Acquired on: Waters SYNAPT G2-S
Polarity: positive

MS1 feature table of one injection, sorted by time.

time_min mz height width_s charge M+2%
8.10 339.157 4.1e2 125 - -
8.10 286.311 3.7e2 48 - -
8.10 466.297 3.4e2 48 - -
8.10 339.251 3.1e2 41 - -
8.10 132.056 2.6e2 68 - -
8.10 288.922 2.4e2 20 - -
8.10 101.965 2.2e2 35 - -
8.10 100.075 1.6e2 36 - -
8.15 375.215 5.5e2 23 - -
8.15 305.158 1.9e2 51 - -
8.23 249.183 1.1e3 33 - -
8.23 436.346 7.8e2 28 - -
8.23 361.145 2.4e2 56 - -
8.23 221.077 2.3e2 36 - -
8.23 345.190 1.9e2 36 - -
8.29 200.201 2.3e3 28 - -
8.29 299.220 2.3e3 24 - -
8.29 321.203 1.0e3 28 - -
8.29 325.200 6.1e2 24 - -
8.29 174.090 4.8e2 68 - -
8.29 165.992 4.5e2 68 - -
8.29 437.347 3.9e2 15 - -
8.29 226.160 3.6e2 33 - -
8.29 221.114 2.1e2 31 - -
8.29 125.072 1.8e2 36 - -
8.29 187.148 1.8e2 36 - -
8.35 235.132 1.3e3 36 - -
8.35 329.208 8.4e2 28 - -
8.35 488.278 2.5e2 36 - -
8.35 225.111 2.5e2 69 - -
8.35 166.098 2.2e2 28 - -
8.43 141.984 1.2e3 128 - -
8.43 293.209 7.7e2 63 - -
8.43 291.194 5.5e2 36 - -
8.43 271.165 2.1e2 48 - -
8.48 263.199 1.4e3 28 - -
8.48 122.097 4.7e2 56 - -
8.48 204.139 3.2e2 35 - -
8.48 305.209 3.1e2 72 - -
8.48 333.241 1.5e2 31 - -
8.56 163.076 1.2e3 13 - -
8.56 105.034 9.6e2 25 - -
8.56 100.511 5.3e2 87 - -
8.56 441.226 4.4e2 44 - -
8.56 152.023 2.8e2 36 - -
8.56 229.157 2.3e2 45 - -
8.56 295.228 2.2e2 44 - -
8.62 313.235 1.9e3 16 - -
8.62 322.271 1.9e3 20 - -
8.62 277.179 1.4e3 20 - -
8.62 649.412 5.9e2 12 - -
8.62 126.961 5.3e2 87 - -
8.62 261.148 2.5e2 25 - -
8.62 223.094 2.2e2 36 - -
8.70 133.064 1.5e3 129 - -
8.70 421.232 1.5e3 20 - -
8.70 561.359 1.3e3 23 - -
8.70 551.322 1.3e3 23 - -
8.70 317.208 1.0e3 28 - -
8.70 605.385 8.3e2 15 - -
8.70 194.118 6.9e2 208 - -
8.70 319.224 4.4e2 72 - -
8.70 331.209 3.6e2 92 - -
8.70 235.207 2.5e2 100 - -
8.70 295.166 2.3e2 28 - -
8.76 149.024 1.7e3 20 - -
8.76 351.154 7.4e2 20 - -
8.76 221.165 2.1e2 32 - -
8.81 277.214 1.5e3 25 1 -
8.81 508.384 7.5e2 23 1 -
8.89 295.187 1.4e3 16 - -
8.89 349.235 9.0e2 16 - -
8.89 236.167 7.7e2 100 - -
8.89 551.432 5.1e2 23 - -
8.89 104.071 3.5e2 136 - -
8.89 361.238 3.2e2 33 - -
8.89 185.889 2.4e2 64 - -
8.89 327.177 2.3e2 51 - -
8.89 275.201 1.8e2 36 - -
8.95 283.225 2.0e3 16 - -
8.95 327.251 1.6e3 16 - -
8.95 311.221 1.1e3 20 - -
8.95 226.160 8.5e2 28 - -
8.95 257.135 5.7e2 23 - -
8.95 227.201 4.8e2 16 - -
8.95 235.168 3.0e2 69 - -
8.95 399.252 2.8e2 23 - -
9.03 345.239 1.0e3 28 - -
9.03 315.177 6.5e2 16 - -
9.03 156.043 5.0e2 152 - -
9.09 321.240 1.8e3 25 - -
9.09 363.250 1.5e3 16 - -
9.09 343.222 1.1e3 23 - -
9.09 282.221 7.5e2 160 - -
9.09 242.848 6.3e2 68 - -
9.09 302.146 4.5e2 45 - -
9.09 134.070 4.4e2 51 - -
9.09 572.413 4.4e2 16 - -
9.09 619.437 3.7e2 32 - -
9.09 393.301 3.5e2 68 - -
9.09 536.166 3.4e2 32 - -
9.09 346.788 3.3e2 32 - -
9.17 315.229 1.7e3 15 - -
9.17 315.183 9.3e2 28 - -
9.17 376.317 8.7e2 20 - -
9.17 429.243 4.9e2 43 - -
9.17 297.203 4.0e2 23 - -
9.17 258.822 3.1e2 40 - -
9.17 409.265 3.1e2 41 - -
9.17 359.201 2.7e2 36 - -
9.17 300.884 2.4e2 51 - -
9.17 171.121 1.9e2 43 - -
9.22 305.245 1.4e3 25 - -
9.22 427.210 9.5e2 33 1 -
9.22 389.266 5.5e2 23 - -
9.22 175.132 5.1e2 60 - -
9.22 524.824 2.8e2 56 - -
9.22 557.093 2.5e2 32 - -
9.22 284.814 1.8e2 36 - -
9.28 561.397 1.3e3 28 - -
9.28 443.333 9.6e2 35 - -
9.28 307.225 8.1e2 32 - -
9.28 487.361 7.4e2 35 - -
9.28 677.473 6.6e2 20 - -
9.28 335.219 4.5e2 28 - -
9.28 269.210 4.3e2 23 - -
9.28 377.266 3.6e2 16 - -
9.28 329.197 3.5e2 33 - -
9.28 326.377 2.4e2 68 - -
9.28 100.076 2.3e2 71 - -
9.36 220.111 9.6e2 48 - -
9.36 399.213 8.2e2 25 - -
9.36 200.863 7.0e2 80 - -
9.36 333.276 7.0e2 28 - -
9.36 350.253 5.7e2 44 - -
9.36 374.301 5.1e2 23 - -
9.36 407.275 5.1e2 36 - -
9.36 185.890 3.7e2 33 - -
9.36 622.469 3.2e2 32 - -
9.36 189.051 2.8e2 33 - -
9.36 203.129 2.3e2 44 - -
9.36 244.845 2.3e2 49 - -
9.42 199.181 1.0e3 72 - -
9.42 114.067 9.7e2 67 - -
9.42 138.055 8.3e2 35 - -
9.42 178.123 4.9e2 75 - -
9.42 128.954 4.5e2 56 - -
9.42 258.279 4.4e2 36 - -
9.42 164.931 3.8e2 97 - -
9.42 261.146 3.7e2 103 - -
9.42 302.079 3.6e2 104 - -
9.42 133.076 3.6e2 92 - -
9.42 329.230 3.4e2 92 - -
9.42 391.281 2.7e2 40 - -
9.42 178.135 2.6e2 222 - -
9.42 306.249 2.6e2 23 - -
9.42 126.067 2.3e2 40 - -
9.42 281.173 2.3e2 83 - -
9.42 284.296 2.2e2 40 - -
9.42 624.845 2.1e2 32 - -
9.42 828.806 2.1e2 67 - -
9.42 236.998 2.0e2 23 - -
9.50 399.308 1.9e3 31 1 -
9.50 327.231 1.5e3 20 - -
9.50 187.127 1.0e3 108 - -
9.50 271.188 9.9e2 92 - -
9.50 252.877 8.3e2 95 - -
9.50 317.134 6.7e2 71 - -
9.50 319.261 6.4e2 25 - -
9.50 121.040 4.9e2 48 - -
9.50 350.256 4.9e2 56 - -
9.50 446.884 4.6e2 31 - -
9.50 375.253 4.3e2 28 - -
9.50 147.093 3.6e2 84 - -
9.50 368.871 3.4e2 76 - -
9.50 307.152 2.9e2 48 - -
9.50 165.103 2.5e2 31 - -
9.50 227.955 2.5e2 41 - -
9.50 430.246 2.2e2 28 - -
9.50 386.297 2.0e2 20 - -
9.50 267.157 2.0e2 40 - -
9.50 255.158 1.6e2 33 - -
9.56 273.167 2.4e3 258 1 -
9.56 171.150 1.7e3 91 - -
9.56 256.264 1.6e3 16 - -
9.56 575.413 1.3e3 16 - -
9.56 339.248 1.2e3 23 - -
9.56 185.115 1.1e3 257 - -
9.56 144.983 1.1e3 112 - -
9.56 174.128 1.0e3 257 - -
9.56 136.049 6.0e2 76 - -
9.56 531.387 5.2e2 48 - -
9.56 232.898 4.6e2 51 - -
9.56 427.305 4.4e2 28 - -
9.56 336.838 4.3e2 52 - -
9.56 182.058 4.3e2 100 - -
9.56 141.067 4.1e2 12 - -
9.56 310.833 3.8e2 44 - -
9.56 268.850 3.6e2 108 - -
9.56 325.198 3.3e2 100 - -
